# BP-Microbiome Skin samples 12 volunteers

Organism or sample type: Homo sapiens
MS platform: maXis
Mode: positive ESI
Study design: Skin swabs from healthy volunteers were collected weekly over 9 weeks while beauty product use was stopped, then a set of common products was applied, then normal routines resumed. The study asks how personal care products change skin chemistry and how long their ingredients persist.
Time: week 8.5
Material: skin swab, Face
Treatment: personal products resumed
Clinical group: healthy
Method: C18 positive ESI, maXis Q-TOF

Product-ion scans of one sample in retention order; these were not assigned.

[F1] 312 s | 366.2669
| m/z | rel. int. |
|---|---|
| 110.0702 | 44 |
| 125.0916 | 48 |
| 140.0695 | 41 |
| 165.0904 | 37 |
| 193.1929 | 40 |
| 195.1736 | 50 |
| 198.0894 | 37 |
| 210.1159 | 51 |
| 261.0681 | 46 |
| 265.1924 | 27 |
| 304.2239 | 46 |
| 305.1539 | 74 |
| 331.1866 | 29 |
| 348.2475 | 41 |
| 349.2512 | 30 |
| 359.2109 | 59 |
| 359.2486 | 28 |
| 366.2667 | 100 |

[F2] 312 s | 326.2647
| m/z | rel. int. |
|---|---|
| 120.9859 | 63 |
| 150.1375 | 98 |
| 177.1656 | 48 |
| 178.9987 | 98 |
| 185.1142 | 92 |
| 215.2531 | 83 |
| 234.1782 | 80 |
| 249.2560 | 77 |
| 271.1662 | 92 |
| 273.1832 | 63 |
| 284.9318 | 57 |
| 285.2776 | 68 |
| 286.9690 | 82 |
| 289.1858 | 68 |
| 292.2363 | 95 |
| 300.3735 | 100 |
| 311.1807 | 63 |
| 324.2231 | 74 |

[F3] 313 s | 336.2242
| m/z | rel. int. |
|---|---|
| 95.0843 | 56 |
| 107.0832 | 83 |
| 111.0819 | 61 |
| 135.0035 | 83 |
| 135.0890 | 70 |
| 138.0510 | 68 |
| 140.0718 | 100 |
| 155.1081 | 59 |
| 169.1069 | 56 |
| 171.0773 | 95 |
| 175.1102 | 92 |
| 226.1141 | 82 |
| 243.0369 | 85 |
| 260.0956 | 76 |
| 278.9037 | 61 |
| 317.2274 | 89 |
| 318.3047 | 65 |
| 327.1649 | 61 |

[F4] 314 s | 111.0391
| m/z | rel. int. |
|---|---|
| 87.0038 | 74 |
| 96.0092 | 79 |
| 97.0278 | 74 |
| 99.0166 | 100 |
| 105.9854 | 66 |

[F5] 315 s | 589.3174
| m/z | rel. int. |
|---|---|
| 133.0840 | 38 |
| 157.1051 | 47 |
| 175.1497 | 47 |
| 207.1325 | 49 |
| 212.1378 | 47 |
| 227.1576 | 47 |
| 239.1446 | 47 |
| 245.1426 | 100 |
| 325.1329 | 39 |
| 349.1508 | 37 |
| 373.1638 | 37 |
| 435.2515 | 39 |
| 437.2238 | 45 |
| 549.0265 | 41 |
| 555.3161 | 55 |
| 567.1679 | 40 |
| 569.3517 | 42 |
| 570.7955 | 38 |

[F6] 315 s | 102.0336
| m/z | rel. int. |
|---|---|
| 79.0162 | 64 |
| 84.9577 | 41 |
| 88.0233 | 100 |
| 97.0263 | 39 |

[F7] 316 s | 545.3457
| m/z | rel. int. |
|---|---|
| 238.1527 | 25 |
| 241.0328 | 24 |
| 247.1263 | 26 |
| 247.9614 | 32 |
| 254.2395 | 25 |
| 366.2492 | 27 |
| 381.0972 | 27 |
| 405.2059 | 29 |
| 429.2537 | 27 |
| 472.3410 | 24 |
| 489.2796 | 23 |
| 498.2601 | 24 |
| 507.3895 | 29 |
| 509.3168 | 24 |
| 518.9947 | 25 |
| 543.2890 | 31 |
| 543.3245 | 37 |
| 545.3438 | 100 |

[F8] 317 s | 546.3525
| m/z | rel. int. |
|---|---|
| 127.1119 | 97 |
| 157.1051 | 84 |
| 165.0726 | 78 |
| 173.1350 | 79 |
| 207.1383 | 88 |
| 357.8408 | 72 |
| 359.1808 | 97 |
| 387.2028 | 76 |
| 393.2859 | 75 |
| 395.2003 | 84 |
| 405.2620 | 100 |
| 413.2166 | 76 |
| 429.2679 | 74 |
| 499.2237 | 78 |
| 509.3904 | 85 |
| 511.3046 | 79 |
| 512.3318 | 75 |
| 528.0692 | 76 |

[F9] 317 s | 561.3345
| m/z | rel. int. |
|---|---|
| 155.1082 | 49 |
| 189.1170 | 39 |
| 197.8154 | 49 |
| 205.0863 | 40 |
| 224.9200 | 39 |
| 236.1628 | 34 |
| 303.2816 | 51 |
| 327.1579 | 41 |
| 339.1167 | 34 |
| 393.2408 | 42 |
| 461.5632 | 41 |
| 475.1146 | 39 |
| 516.3760 | 37 |
| 524.3754 | 39 |
| 540.4987 | 46 |
| 543.2336 | 45 |
| 559.3319 | 57 |
| 561.3350 | 100 |

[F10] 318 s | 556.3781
| m/z | rel. int. |
|---|---|
| 95.0824 | 35 |
| 125.0961 | 47 |
| 143.1067 | 100 |
| 163.1118 | 33 |
| 189.1006 | 42 |
| 195.1070 | 47 |
| 270.2014 | 33 |
| 314.0982 | 34 |
| 337.1536 | 34 |
| 352.2856 | 40 |
| 353.1780 | 42 |
| 359.9159 | 33 |
| 382.2391 | 41 |
| 390.2718 | 36 |
| 414.8913 | 34 |
| 512.2823 | 39 |
| 513.3402 | 38 |
| 521.3344 | 47 |

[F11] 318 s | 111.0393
| m/z | rel. int. |
|---|---|
| 79.0185 | 100 |
| 87.0048 | 82 |
| 88.0248 | 55 |
| 90.0092 | 81 |
| 96.0073 | 91 |
| 99.0127 | 74 |
| 108.0192 | 79 |
| 109.0797 | 27 |

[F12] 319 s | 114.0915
| m/z | rel. int. |
|---|---|
| 113.1088 | 17 |
| 113.9625 | 17 |
| 114.0622 | 15 |
| 114.0918 | 100 |

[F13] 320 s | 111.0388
| m/z | rel. int. |
|---|---|
| 81.9360 | 44 |
| 87.0061 | 100 |
| 99.0116 | 57 |
| 100.1235 | 42 |
| 109.1170 | 22 |
| 111.0417 | 66 |

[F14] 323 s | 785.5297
| m/z | rel. int. |
|---|---|
| 268.2637 | 100 |
| 269.2672 | 22 |
| 270.2736 | 3 |
| 371.3270 | 45 |
| 372.3292 | 7 |
| 393.3124 | 3 |

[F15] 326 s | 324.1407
| m/z | rel. int. |
|---|---|
| 130.1216 | 37 |
| 139.0712 | 37 |
| 161.1272 | 39 |
| 163.0736 | 43 |
| 165.0878 | 43 |
| 165.1363 | 44 |
| 192.0947 | 43 |
| 194.9292 | 40 |
| 203.1321 | 37 |
| 214.1228 | 38 |
| 223.0217 | 53 |
| 256.9599 | 36 |
| 271.2151 | 47 |
| 277.1376 | 75 |
| 291.1956 | 49 |
| 305.1711 | 41 |
| 307.2235 | 52 |
| 324.1430 | 100 |

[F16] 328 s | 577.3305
| m/z | rel. int. |
|---|---|
| 125.0983 | 53 |
| 132.9831 | 62 |
| 137.1020 | 60 |
| 162.0724 | 61 |
| 165.0879 | 56 |
| 175.0971 | 62 |
| 199.1344 | 59 |
| 210.1533 | 51 |
| 236.9791 | 54 |
| 279.2059 | 61 |
| 332.1713 | 52 |
| 345.1949 | 53 |
| 363.1855 | 53 |
| 378.2269 | 57 |
| 528.2427 | 52 |
| 549.3201 | 67 |
| 575.3213 | 100 |
| 577.3347 | 84 |

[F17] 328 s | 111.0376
| m/z | rel. int. |
|---|---|
| 87.0038 | 83 |
| 96.0132 | 100 |
| 100.0301 | 84 |
| 108.0151 | 75 |

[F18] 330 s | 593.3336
| m/z | rel. int. |
|---|---|
| 114.0962 | 21 |
| 123.0831 | 19 |
| 159.1158 | 20 |
| 227.1255 | 22 |
| 245.1395 | 27 |
| 290.1526 | 27 |
| 291.1432 | 33 |
| 292.9129 | 19 |
| 311.1262 | 100 |
| 312.1296 | 32 |
| 327.1018 | 18 |
| 329.1389 | 29 |
| 335.2107 | 20 |
| 339.2556 | 20 |
| 401.1980 | 19 |
| 435.2307 | 18 |
| 461.0762 | 20 |
| 591.3526 | 20 |

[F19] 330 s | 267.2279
| m/z | rel. int. |
|---|---|
| 155.1056 | 100 |
| 183.1314 | 39 |
| 201.0043 | 95 |
| 231.1337 | 20 |

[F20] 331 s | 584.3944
| m/z | rel. int. |
|---|---|
| 95.0842 | 12 |
| 118.0842 | 11 |
| 127.0737 | 13 |
| 183.1017 | 12 |
| 189.1161 | 11 |
| 279.1658 | 12 |
| 284.1878 | 100 |
| 285.1821 | 24 |
| 285.2027 | 11 |
| 285.2074 | 13 |
| 285.2437 | 14 |
| 286.1827 | 24 |
| 302.1848 | 14 |
| 309.1673 | 13 |
| 487.3112 | 11 |
| 551.2970 | 11 |
| 571.4033 | 11 |
| 581.2870 | 11 |

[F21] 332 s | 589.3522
| m/z | rel. int. |
|---|---|
| 101.0605 | 6 |
| 120.9556 | 15 |
| 124.0840 | 5 |
| 138.9707 | 5 |
| 174.9759 | 5 |
| 190.9570 | 9 |
| 208.9619 | 6 |
| 269.2900 | 6 |
| 286.1968 | 10 |
| 289.1442 | 100 |
| 290.1472 | 19 |
| 291.1451 | 7 |
| 306.1711 | 14 |
| 438.1091 | 6 |
| 439.0999 | 5 |
| 457.1398 | 6 |
| 475.3262 | 5 |
| 533.4359 | 6 |

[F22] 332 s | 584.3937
| m/z | rel. int. |
|---|---|
| 107.0831 | 17 |
| 133.0907 | 18 |
| 134.0948 | 18 |
| 143.0851 | 15 |
| 144.1118 | 17 |
| 253.1531 | 18 |
| 276.1314 | 16 |
| 284.1901 | 100 |
| 284.2439 | 19 |
| 285.1917 | 39 |
| 285.2368 | 25 |
| 286.1804 | 24 |
| 289.2056 | 20 |
| 297.1671 | 18 |
| 305.1118 | 22 |
| 359.1388 | 22 |
| 551.3527 | 23 |
| 581.3298 | 24 |

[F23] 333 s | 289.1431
| m/z | rel. int. |
|---|---|
| 95.0872 | 35 |
| 97.1030 | 34 |
| 106.0877 | 27 |
| 120.9551 | 55 |
| 193.1954 | 19 |
| 204.9635 | 22 |
| 214.2739 | 19 |
| 226.2603 | 19 |
| 229.1912 | 22 |
| 240.2665 | 50 |
| 249.1959 | 20 |
| 252.2619 | 34 |
| 270.2782 | 100 |
| 271.0905 | 23 |
| 271.1723 | 28 |
| 271.2844 | 39 |
| 271.3197 | 26 |
| 272.1652 | 16 |

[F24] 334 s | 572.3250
| m/z | rel. int. |
|---|---|
| 109.0982 | 20 |
| 120.9561 | 36 |
| 133.0999 | 21 |
| 191.1397 | 23 |
| 196.1077 | 20 |
| 226.1767 | 21 |
| 289.1430 | 100 |
| 289.2024 | 24 |
| 290.1449 | 37 |
| 291.1383 | 22 |
| 306.1671 | 22 |
| 307.1558 | 29 |
| 312.1631 | 20 |
| 315.1663 | 20 |
| 385.2333 | 24 |
| 400.2228 | 25 |
| 497.3327 | 20 |
| 521.3337 | 25 |

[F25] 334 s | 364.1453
| m/z | rel. int. |
|---|---|
| 87.0185 | 54 |
| 149.0165 | 39 |
| 154.9290 | 53 |
| 172.9386 | 72 |
| 190.9482 | 56 |
| 192.9441 | 43 |
| 212.9520 | 38 |
| 223.1345 | 47 |
| 321.2051 | 42 |
| 323.1248 | 39 |
| 329.2355 | 40 |
| 341.1281 | 100 |
| 342.1302 | 40 |
| 343.1662 | 46 |
| 349.3029 | 43 |
| 359.1368 | 76 |
| 360.1588 | 67 |
| 362.3105 | 41 |

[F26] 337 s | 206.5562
| m/z | rel. int. |
|---|---|
| 105.0352 | 96 |
| 110.9543 | 41 |
| 119.0498 | 36 |
| 126.9820 | 49 |
| 160.9901 | 61 |
| 178.9989 | 40 |
| 195.0524 | 59 |
| 197.0129 | 83 |
| 202.0119 | 52 |
| 203.1749 | 52 |
| 204.0562 | 100 |
| 204.1877 | 16 |

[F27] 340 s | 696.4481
| m/z | rel. int. |
|---|---|
| 133.0885 | 17 |
| 149.0991 | 13 |
| 175.1076 | 15 |
| 183.1759 | 25 |
| 184.1756 | 21 |
| 293.1748 | 16 |
| 329.1527 | 14 |
| 340.2176 | 100 |
| 341.2202 | 26 |
| 342.2095 | 13 |
| 355.1418 | 13 |
| 379.2469 | 19 |
| 397.1785 | 13 |
| 398.1695 | 13 |
| 445.3292 | 13 |
| 517.1213 | 14 |
| 642.4957 | 12 |
| 683.3235 | 19 |

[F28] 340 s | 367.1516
| m/z | rel. int. |
|---|---|
| 166.9744 | 92 |
| 179.0997 | 35 |
| 183.1744 | 57 |
| 184.1794 | 25 |
| 184.9884 | 38 |
| 209.1199 | 31 |
| 211.0966 | 28 |
| 211.1255 | 25 |
| 213.1262 | 25 |
| 214.9935 | 32 |
| 229.1974 | 29 |
| 246.1365 | 34 |
| 259.1475 | 29 |
| 321.2053 | 35 |
| 335.2179 | 30 |
| 348.2598 | 25 |
| 349.3030 | 31 |
| 367.1519 | 100 |

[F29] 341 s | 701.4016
| m/z | rel. int. |
|---|---|
| 133.0840 | 17 |
| 163.0021 | 81 |
| 185.1249 | 15 |
| 275.1549 | 18 |
| 336.9926 | 25 |
| 341.2189 | 15 |
| 344.1173 | 20 |
| 345.1705 | 100 |
| 346.1751 | 20 |
| 347.1293 | 17 |
| 367.1471 | 32 |
| 379.1427 | 33 |
| 397.2103 | 17 |
| 419.1293 | 23 |
| 519.1678 | 16 |
| 622.2354 | 19 |
| 680.9374 | 17 |
| 683.3157 | 32 |

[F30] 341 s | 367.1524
| m/z | rel. int. |
|---|---|
| 115.1113 | 34 |
| 119.0324 | 27 |
| 119.0476 | 30 |
| 123.0765 | 34 |
| 123.1162 | 27 |
| 135.0379 | 29 |
| 150.1010 | 31 |
| 158.0159 | 34 |
| 158.0834 | 32 |
| 159.0848 | 35 |
| 161.0995 | 34 |
| 166.9752 | 36 |
| 175.1471 | 29 |
| 183.1772 | 36 |
| 211.1054 | 35 |
| 245.1502 | 33 |
| 259.1732 | 30 |
| 367.1544 | 100 |

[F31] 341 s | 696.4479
| m/z | rel. int. |
|---|---|
| 183.1736 | 64 |
| 191.0767 | 29 |
| 217.0798 | 28 |
| 221.1436 | 38 |
| 251.2088 | 33 |
| 298.1725 | 33 |
| 302.9977 | 30 |
| 340.2129 | 100 |
| 354.9997 | 29 |
| 367.1503 | 40 |
| 369.1835 | 29 |
| 381.2680 | 35 |
| 397.1628 | 49 |
| 427.3250 | 33 |
| 489.3720 | 42 |
| 517.1124 | 31 |
| 614.9918 | 33 |
| 683.3243 | 42 |

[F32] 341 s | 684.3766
| m/z | rel. int. |
|---|---|
| 85.0732 | 47 |
| 89.0630 | 43 |
| 163.0040 | 100 |
| 165.0087 | 40 |
| 213.0741 | 33 |
| 273.0616 | 34 |
| 277.2263 | 44 |
| 311.0229 | 33 |
| 319.1885 | 32 |
| 341.2206 | 33 |
| 345.1702 | 73 |
| 345.2097 | 32 |
| 346.1707 | 34 |
| 367.1546 | 40 |
| 414.2597 | 34 |
| 496.2786 | 33 |
| 631.4481 | 33 |
| 681.2694 | 32 |

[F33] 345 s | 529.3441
| m/z | rel. int. |
|---|---|
| 99.0434 | 60 |
| 99.0760 | 47 |
| 140.0671 | 47 |
| 189.1279 | 42 |
| 210.1187 | 44 |
| 217.1560 | 69 |
| 219.1438 | 47 |
| 236.1078 | 52 |
| 275.1549 | 50 |
| 319.2169 | 42 |
| 329.1961 | 44 |
| 401.2460 | 47 |
| 432.2706 | 48 |
| 468.2541 | 46 |
| 469.8040 | 58 |
| 493.3247 | 54 |
| 527.2609 | 49 |
| 529.3489 | 100 |

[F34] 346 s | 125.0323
| m/z | rel. int. |
|---|---|
| 99.0463 | 28 |
| 101.0206 | 63 |
| 106.0059 | 46 |
| 115.0388 | 14 |
| 125.0294 | 100 |

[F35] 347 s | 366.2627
| m/z | rel. int. |
|---|---|
| 101.0586 | 40 |
| 137.1044 | 31 |
| 155.1379 | 36 |
| 175.0998 | 47 |
| 183.1745 | 31 |
| 191.1783 | 37 |
| 250.1292 | 29 |
| 253.9385 | 28 |
| 294.9989 | 32 |
| 302.1816 | 26 |
| 306.9868 | 29 |
| 308.2978 | 29 |
| 333.1539 | 29 |
| 348.2191 | 27 |
| 349.2252 | 37 |
| 349.2883 | 33 |
| 364.2091 | 38 |
| 366.2636 | 100 |

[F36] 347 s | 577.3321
| m/z | rel. int. |
|---|---|
| 151.1110 | 67 |
| 160.1321 | 64 |
| 161.0995 | 70 |
| 163.1117 | 69 |
| 211.1632 | 70 |
| 311.1421 | 92 |
| 337.1353 | 67 |
| 362.2049 | 79 |
| 377.2224 | 79 |
| 387.2170 | 67 |
| 394.2049 | 79 |
| 411.2186 | 75 |
| 415.2071 | 65 |
| 418.9137 | 68 |
| 425.2687 | 64 |
| 518.3021 | 68 |
| 549.2736 | 64 |
| 577.3270 | 100 |

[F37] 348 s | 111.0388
| m/z | rel. int. |
|---|---|
| 79.0150 | 23 |
| 87.0032 | 93 |
| 88.0209 | 100 |
| 90.0092 | 89 |
| 96.0073 | 26 |
| 97.0288 | 78 |
| 99.0107 | 60 |

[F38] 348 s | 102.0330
| m/z | rel. int. |
|---|---|
| 78.9002 | 44 |
| 79.0150 | 14 |
| 88.0227 | 100 |
| 96.9935 | 27 |
| 97.0248 | 91 |
| 97.1247 | 24 |

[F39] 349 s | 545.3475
| m/z | rel. int. |
|---|---|
| 123.0875 | 39 |
| 145.1041 | 39 |
| 147.1154 | 33 |
| 161.1021 | 34 |
| 250.1324 | 40 |
| 251.1395 | 42 |
| 285.2339 | 44 |
| 307.1923 | 38 |
| 309.2060 | 34 |
| 328.2374 | 42 |
| 388.2537 | 33 |
| 401.2300 | 60 |
| 462.2980 | 36 |
| 487.3138 | 49 |
| 502.3377 | 41 |
| 526.3301 | 35 |
| 543.3259 | 75 |
| 545.3443 | 100 |

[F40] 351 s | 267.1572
| m/z | rel. int. |
|---|---|
| 111.0421 | 24 |
| 113.9624 | 21 |
| 124.1218 | 3 |
| 145.1016 | 33 |
| 165.9446 | 3 |
| 195.1791 | 34 |
| 203.9660 | 29 |
| 213.0101 | 13 |
| 231.1427 | 33 |
| 231.9716 | 28 |
| 233.0811 | 20 |
| 248.2024 | 21 |
| 249.1993 | 34 |
| 250.9472 | 21 |
| 251.1907 | 22 |
| 267.1565 | 100 |

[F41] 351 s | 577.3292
| m/z | rel. int. |
|---|---|
| 89.0592 | 53 |
| 123.0389 | 74 |
| 205.0833 | 61 |
| 221.0223 | 56 |
| 293.1918 | 54 |
| 302.1835 | 48 |
| 309.1953 | 47 |
| 311.1525 | 52 |
| 321.1625 | 52 |
| 324.2945 | 66 |
| 347.0884 | 56 |
| 427.1276 | 48 |
| 436.4840 | 49 |
| 445.2788 | 70 |
| 462.2635 | 46 |
| 511.1801 | 58 |
| 547.0996 | 50 |
| 577.3362 | 100 |

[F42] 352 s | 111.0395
| m/z | rel. int. |
|---|---|
| 87.0037 | 63 |
| 88.0210 | 42 |
| 97.0346 | 53 |
| 99.0133 | 100 |
| 99.9187 | 14 |
| 100.0298 | 49 |
| 106.0304 | 59 |
| 109.0401 | 55 |

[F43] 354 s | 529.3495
| m/z | rel. int. |
|---|---|
| 163.1168 | 29 |
| 167.1093 | 41 |
| 203.0500 | 34 |
| 210.1129 | 29 |
| 224.1454 | 32 |
| 265.1762 | 29 |
| 329.2141 | 30 |
| 337.2338 | 25 |
| 337.3470 | 35 |
| 399.2097 | 25 |
| 407.2613 | 26 |
| 455.2877 | 27 |
| 470.2866 | 28 |
| 473.2833 | 24 |
| 519.5065 | 27 |
| 527.1968 | 29 |
| 527.3201 | 32 |
| 529.3424 | 100 |

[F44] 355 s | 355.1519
| m/z | rel. int. |
|---|---|
| 86.1031 | 14 |
| 114.1365 | 22 |
| 115.0388 | 18 |
| 123.1162 | 20 |
| 142.9392 | 30 |
| 153.1253 | 23 |
| 155.0809 | 17 |
| 176.1140 | 23 |
| 200.1513 | 17 |
| 213.1467 | 15 |
| 250.2204 | 17 |
| 303.2261 | 15 |
| 331.1964 | 26 |
| 337.2412 | 19 |
| 337.2813 | 16 |
| 340.2231 | 18 |
| 353.2003 | 17 |
| 355.1513 | 100 |

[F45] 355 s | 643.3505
| m/z | rel. int. |
|---|---|
| 155.0958 | 8 |
| 163.1117 | 8 |
| 177.1285 | 7 |
| 208.1409 | 8 |
| 229.1313 | 9 |
| 248.2557 | 8 |
| 253.2146 | 100 |
| 254.2158 | 10 |
| 255.2263 | 11 |
| 333.1707 | 21 |
| 361.1992 | 9 |
| 367.1439 | 7 |
| 437.2737 | 8 |
| 493.2850 | 9 |
| 569.3243 | 8 |
| 601.3143 | 7 |
| 609.4189 | 7 |
| 611.4523 | 8 |

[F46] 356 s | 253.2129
| m/z | rel. int. |
|---|---|
| 101.0666 | 23 |
| 109.1087 | 30 |
| 111.1284 | 25 |
| 123.1140 | 19 |
| 137.1346 | 17 |
| 179.1024 | 18 |
| 186.1461 | 25 |
| 191.1701 | 28 |
| 197.0332 | 12 |
| 217.1931 | 19 |
| 219.2056 | 38 |
| 235.2380 | 21 |
| 237.2205 | 17 |
| 238.1404 | 24 |
| 253.2120 | 100 |

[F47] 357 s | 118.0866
| m/z | rel. int. |
|---|---|
| 101.0246 | 47 |
| 118.0855 | 100 |

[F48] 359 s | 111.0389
| m/z | rel. int. |
|---|---|
| 79.0274 | 86 |
| 87.0038 | 67 |
| 88.0235 | 100 |
| 95.0261 | 100 |
| 96.0346 | 90 |
| 97.0306 | 70 |
| 99.0139 | 77 |
| 99.9426 | 32 |

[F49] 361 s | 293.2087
| m/z | rel. int. |
|---|---|
| 103.0710 | 21 |
| 109.1004 | 25 |
| 137.0997 | 26 |
| 158.9669 | 31 |
| 160.0591 | 25 |
| 161.0541 | 27 |
| 177.1311 | 23 |
| 179.0359 | 21 |
| 195.0903 | 30 |
| 201.1819 | 25 |
| 201.9383 | 24 |
| 257.2082 | 86 |
| 271.1629 | 26 |
| 275.2024 | 23 |
| 275.2246 | 31 |
| 277.2065 | 21 |
| 291.1858 | 27 |
| 293.2045 | 100 |

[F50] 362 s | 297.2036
| m/z | rel. int. |
|---|---|
| 81.0066 | 7 |
| 111.0757 | 29 |
| 119.0823 | 24 |
| 139.1089 | 29 |
| 183.0804 | 47 |
| 213.1032 | 47 |
| 224.9528 | 28 |
| 240.2065 | 38 |
| 255.2319 | 100 |
| 275.8149 | 14 |
| 276.7467 | 38 |
| 277.2117 | 49 |
| 279.1789 | 39 |
| 279.2326 | 30 |
| 279.2891 | 34 |
| 281.2226 | 15 |
| 288.8952 | 21 |
| 295.2141 | 27 |

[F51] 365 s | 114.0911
| m/z | rel. int. |
|---|---|
| 114.0904 | 100 |

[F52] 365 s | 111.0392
| m/z | rel. int. |
|---|---|
| 74.9720 | 27 |
| 87.0034 | 100 |
| 96.0105 | 57 |
| 97.0287 | 52 |
| 99.0156 | 66 |
| 101.0127 | 23 |
| 105.0136 | 31 |

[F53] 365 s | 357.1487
| m/z | rel. int. |
|---|---|
| 85.0824 | 53 |
| 107.0701 | 100 |
| 125.0383 | 43 |
| 142.1665 | 44 |
| 187.0348 | 36 |
| 201.0580 | 26 |
| 205.0408 | 29 |
| 206.2552 | 32 |
| 259.1253 | 21 |
| 262.9828 | 21 |
| 306.1828 | 22 |
| 331.2952 | 34 |
| 334.1999 | 26 |
| 335.1127 | 23 |
| 335.1491 | 26 |
| 342.2245 | 32 |
| 355.2096 | 41 |
| 357.1477 | 61 |

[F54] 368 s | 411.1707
| m/z | rel. int. |
|---|---|
| 99.0482 | 18 |
| 165.0878 | 17 |
| 216.8104 | 20 |
| 225.1525 | 16 |
| 241.1466 | 29 |
| 261.1794 | 34 |
| 262.1664 | 21 |
| 287.1858 | 14 |
| 289.2228 | 14 |
| 311.9877 | 15 |
| 313.2078 | 22 |
| 331.2137 | 38 |
| 331.3673 | 16 |
| 332.2131 | 14 |
| 335.2253 | 15 |
| 357.2430 | 15 |
| 393.1650 | 23 |
| 411.1725 | 100 |

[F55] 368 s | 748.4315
| m/z | rel. int. |
|---|---|
| 187.0285 | 20 |
| 293.2825 | 21 |
| 297.2419 | 95 |
| 298.2409 | 38 |
| 330.3766 | 18 |
| 331.2128 | 17 |
| 359.2409 | 17 |
| 377.1957 | 100 |
| 378.1985 | 33 |
| 394.1680 | 14 |
| 399.1797 | 16 |
| 407.1740 | 22 |
| 411.1699 | 32 |
| 421.2197 | 17 |
| 457.2126 | 14 |
| 667.4124 | 25 |
| 668.4152 | 37 |
| 727.4207 | 15 |

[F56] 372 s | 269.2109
| m/z | rel. int. |
|---|---|
| 81.0674 | 45 |
| 91.0571 | 58 |
| 95.0857 | 44 |
| 105.0889 | 28 |
| 111.0443 | 36 |
| 123.0809 | 42 |
| 123.1184 | 57 |
| 135.1145 | 46 |
| 143.0092 | 34 |
| 155.1437 | 43 |
| 156.1473 | 46 |
| 163.1422 | 30 |
| 203.1747 | 45 |
| 205.1916 | 100 |
| 226.1560 | 40 |
| 231.9263 | 48 |
| 233.1936 | 40 |
| 251.2025 | 29 |

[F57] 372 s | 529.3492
| m/z | rel. int. |
|---|---|
| 123.0831 | 55 |
| 141.1113 | 59 |
| 148.0839 | 62 |
| 199.1232 | 58 |
| 200.1232 | 47 |
| 203.1266 | 46 |
| 206.1238 | 45 |
| 238.1190 | 55 |
| 305.2164 | 44 |
| 307.2272 | 53 |
| 334.1598 | 46 |
| 392.4702 | 53 |
| 403.2235 | 49 |
| 412.2553 | 44 |
| 437.1865 | 48 |
| 501.3312 | 57 |
| 527.3353 | 57 |
| 529.3511 | 100 |

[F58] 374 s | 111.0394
| m/z | rel. int. |
|---|---|
| 87.0057 | 70 |
| 88.0192 | 75 |
| 97.0288 | 74 |
| 98.0005 | 25 |
| 106.0367 | 100 |

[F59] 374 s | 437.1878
| m/z | rel. int. |
|---|---|
| 225.1516 | 7 |
| 241.1446 | 7 |
| 243.1599 | 9 |
| 261.1698 | 15 |
| 287.1880 | 17 |
| 306.1967 | 7 |
| 331.2219 | 12 |
| 341.2639 | 100 |
| 342.2689 | 30 |
| 355.2790 | 12 |
| 356.2220 | 7 |
| 375.2440 | 18 |
| 419.1841 | 8 |
| 421.2234 | 53 |
| 422.2295 | 12 |
| 423.2106 | 11 |
| 435.2560 | 10 |
| 437.1912 | 30 |

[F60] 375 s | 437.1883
| m/z | rel. int. |
|---|---|
| 227.1138 | 7 |
| 249.7679 | 8 |
| 259.1573 | 8 |
| 293.2705 | 8 |
| 295.0093 | 8 |
| 305.1714 | 8 |
| 333.2485 | 8 |
| 341.2671 | 100 |
| 342.2690 | 11 |
| 343.2777 | 8 |
| 355.2795 | 11 |
| 357.2386 | 12 |
| 358.3187 | 8 |
| 375.2436 | 12 |
| 401.1567 | 8 |
| 421.2200 | 39 |
| 421.7465 | 8 |
| 437.1879 | 27 |

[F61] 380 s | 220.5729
| m/z | rel. int. |
|---|---|
| 105.0331 | 43 |
| 106.0347 | 19 |
| 161.0923 | 29 |
| 179.0015 | 41 |
| 197.0196 | 38 |
| 209.0637 | 100 |
| 211.1142 | 43 |
| 215.0217 | 23 |
| 218.0735 | 37 |

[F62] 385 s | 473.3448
| m/z | rel. int. |
|---|---|
| 87.0427 | 14 |
| 113.0729 | 20 |
| 135.1237 | 14 |
| 163.1142 | 12 |
| 169.8678 | 21 |
| 231.0552 | 11 |
| 234.0656 | 12 |
| 290.1229 | 12 |
| 294.1799 | 11 |
| 295.1969 | 12 |
| 311.2332 | 15 |
| 413.2205 | 17 |
| 435.0815 | 10 |
| 437.3402 | 15 |
| 454.3861 | 10 |
| 455.2807 | 11 |
| 455.3655 | 15 |
| 473.3437 | 100 |

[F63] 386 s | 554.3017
| m/z | rel. int. |
|---|---|
| 89.0442 | 12 |
| 99.1195 | 12 |
| 119.0932 | 14 |
| 143.1067 | 11 |
| 181.1206 | 9 |
| 227.1556 | 9 |
| 243.1572 | 11 |
| 245.1521 | 9 |
| 250.1890 | 10 |
| 261.1805 | 9 |
| 319.2277 | 11 |
| 345.2135 | 10 |
| 394.9237 | 9 |
| 473.3433 | 100 |
| 474.3478 | 34 |
| 475.3370 | 20 |
| 495.2872 | 9 |
| 539.4085 | 9 |

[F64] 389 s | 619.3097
| m/z | rel. int. |
|---|---|
| 95.0475 | 19 |
| 117.0906 | 27 |
| 133.0886 | 16 |
| 140.0883 | 19 |
| 169.1379 | 16 |
| 199.1311 | 17 |
| 201.1369 | 20 |
| 221.1318 | 16 |
| 227.1257 | 21 |
| 255.2327 | 15 |
| 257.2502 | 18 |
| 265.1633 | 15 |
| 349.2387 | 24 |
| 365.1241 | 18 |
| 410.1470 | 15 |
| 499.3558 | 25 |
| 539.4110 | 37 |
| 619.3079 | 100 |

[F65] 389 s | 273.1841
| m/z | rel. int. |
|---|---|
| 112.0921 | 24 |
| 113.1131 | 30 |
| 135.1191 | 20 |
| 174.1357 | 19 |
| 198.1325 | 26 |
| 212.1523 | 23 |
| 212.2334 | 23 |
| 225.1258 | 20 |
| 225.2272 | 24 |
| 240.1435 | 23 |
| 241.1594 | 19 |
| 243.1951 | 23 |
| 249.8181 | 19 |
| 255.1751 | 83 |
| 255.2041 | 24 |
| 255.2358 | 27 |
| 256.1727 | 37 |
| 273.1880 | 100 |

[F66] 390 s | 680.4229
| m/z | rel. int. |
|---|---|
| 102.0683 | 38 |
| 133.0851 | 39 |
| 146.0996 | 38 |
| 182.9674 | 42 |
| 190.1216 | 54 |
| 198.1902 | 44 |
| 239.0832 | 42 |
| 243.1579 | 40 |
| 272.2213 | 42 |
| 283.1561 | 42 |
| 394.2405 | 56 |
| 437.2156 | 41 |
| 493.3264 | 39 |
| 583.4420 | 45 |
| 600.4642 | 100 |
| 601.4656 | 72 |
| 677.3455 | 59 |
| 678.3508 | 45 |

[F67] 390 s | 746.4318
| m/z | rel. int. |
|---|---|
| 93.0694 | 8 |
| 109.0963 | 7 |
| 141.0924 | 6 |
| 269.2513 | 7 |
| 417.2634 | 10 |
| 602.1824 | 6 |
| 644.4766 | 6 |
| 644.5048 | 6 |
| 646.4930 | 7 |
| 649.4497 | 100 |
| 649.5748 | 10 |
| 650.4514 | 57 |
| 651.0020 | 6 |
| 651.4526 | 19 |
| 652.4494 | 8 |
| 655.0892 | 6 |
| 660.8360 | 7 |
| 729.4115 | 13 |

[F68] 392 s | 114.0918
| m/z | rel. int. |
|---|---|
| 108.6193 | 5 |
| 114.0934 | 100 |

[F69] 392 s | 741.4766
| m/z | rel. int. |
|---|---|
| 87.0447 | 43 |
| 97.0641 | 43 |
| 132.0792 | 50 |
| 133.0818 | 48 |
| 149.0289 | 44 |
| 163.1084 | 48 |
| 177.1075 | 44 |
| 189.1280 | 44 |
| 232.1233 | 43 |
| 311.1423 | 69 |
| 313.1724 | 53 |
| 381.2877 | 44 |
| 411.2615 | 45 |
| 414.8672 | 44 |
| 483.3672 | 47 |
| 484.3806 | 59 |
| 644.4949 | 100 |
| 727.3907 | 43 |

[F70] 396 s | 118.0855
| m/z | rel. int. |
|---|---|
| 100.0301 | 16 |
| 118.0859 | 100 |

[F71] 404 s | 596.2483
| m/z | rel. int. |
|---|---|
| 89.0574 | 22 |
| 106.0755 | 29 |
| 133.0856 | 42 |
| 149.0634 | 43 |
| 163.0740 | 100 |
| 175.1129 | 26 |
| 193.0880 | 40 |
| 216.1758 | 27 |
| 226.9519 | 23 |
| 240.1171 | 33 |
| 253.2199 | 24 |
| 263.1601 | 24 |
| 314.1968 | 37 |
| 341.1108 | 43 |
| 369.1335 | 24 |
| 396.9252 | 31 |
| 593.3268 | 24 |
| 594.3587 | 46 |

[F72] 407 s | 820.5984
| m/z | rel. int. |
|---|---|
| 113.1448 | 50 |
| 129.0558 | 37 |
| 161.1349 | 35 |
| 177.1127 | 100 |
| 214.1113 | 39 |
| 258.2523 | 41 |
| 283.0290 | 51 |
| 299.1654 | 47 |
| 302.2853 | 44 |
| 319.9313 | 38 |
| 397.1866 | 43 |
| 406.1709 | 38 |
| 482.3348 | 38 |
| 517.3086 | 38 |
| 581.2444 | 43 |
| 646.4881 | 43 |
| 757.4183 | 36 |
| 820.5910 | 49 |

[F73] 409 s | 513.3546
| m/z | rel. int. |
|---|---|
| 89.0606 | 50 |
| 95.0863 | 26 |
| 191.1043 | 21 |
| 247.1608 | 21 |
| 266.1712 | 24 |
| 299.1690 | 21 |
| 301.1908 | 34 |
| 320.7605 | 29 |
| 396.2563 | 24 |
| 397.2304 | 24 |
| 397.2691 | 29 |
| 411.9730 | 23 |
| 455.3004 | 24 |
| 477.3447 | 24 |
| 497.3512 | 21 |
| 506.8737 | 21 |
| 511.3322 | 46 |
| 513.3481 | 100 |

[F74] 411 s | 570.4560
| m/z | rel. int. |
|---|---|
| 103.0375 | 34 |
| 145.0611 | 31 |
| 201.1624 | 34 |
| 223.1022 | 28 |
| 235.9247 | 30 |
| 278.2172 | 35 |
| 285.1771 | 27 |
| 302.1888 | 27 |
| 381.1985 | 29 |
| 397.9837 | 31 |
| 413.2249 | 36 |
| 443.9297 | 28 |
| 516.7784 | 32 |
| 537.3424 | 29 |
| 539.7460 | 32 |
| 553.4244 | 38 |
| 568.3812 | 35 |
| 570.4573 | 100 |
